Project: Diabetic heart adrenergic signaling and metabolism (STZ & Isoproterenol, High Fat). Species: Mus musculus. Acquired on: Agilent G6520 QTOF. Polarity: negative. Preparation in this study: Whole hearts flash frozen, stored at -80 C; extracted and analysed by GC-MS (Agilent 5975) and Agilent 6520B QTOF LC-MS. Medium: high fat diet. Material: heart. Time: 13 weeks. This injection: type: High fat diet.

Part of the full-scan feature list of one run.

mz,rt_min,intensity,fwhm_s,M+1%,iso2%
208.922,19.19,2.0e3,13,-,-
149.001,19.19,9.4e2,5,-,-
261.024,19.21,3.4e3,9,-,-
481.084,19.21,3.0e3,9,28,22
338.050,19.21,1.8e3,8,-,-
279.082,19.21,8.9e2,6,-,-
812.048,19.21,8.5e2,6,-,-
286.953,19.24,4.1e3,15,-,-
348.928,19.24,1.7e3,7,-,-
536.077,19.24,1.4e3,6,-,-
480.992,19.26,3.4e3,8,12,-
444.912,19.26,2.6e3,12,-,-
410.944,19.26,1.6e3,12,-,-
618.059,19.26,1.5e3,10,-,-
310.996,19.26,1.1e3,18,-,-
243.016,19.27,4.2e3,13,-,-
444.918,19.27,2.0e3,14,-,-
482.957,19.27,1.7e3,7,-,-
496.966,19.27,1.6e3,9,-,-
473.027,19.27,1.2e3,7,-,-
330.917,19.27,9.6e2,9,-,-
78.953,19.29,4.3e3,12,-,-
462.922,19.29,4.3e3,13,24,14
392.932,19.29,2.0e3,16,22,30
332.966,19.29,1.6e3,9,-,-
247.041,19.29,1.2e3,8,-,-
530.046,19.29,1.0e3,10,-,-
473.021,19.29,1.0e3,9,-,-
522.889,19.29,9.1e2,14,-,-
351.039,19.31,2.9e3,7,-,-
258.909,19.31,2.3e3,9,-,-
192.978,19.31,1.9e3,12,-,-
536.069,19.31,1.5e3,9,-,-
174.940,19.31,1.4e3,17,-,-
423.048,19.31,8.6e2,10,-,-
787.127,19.32,1.0e3,13,-,-
134.885,19.32,9.7e2,7,-,-
212.949,19.34,1.4e3,8,-,-
404.922,19.34,9.3e2,9,-,-
326.945,19.36,5.1e3,7,-,-
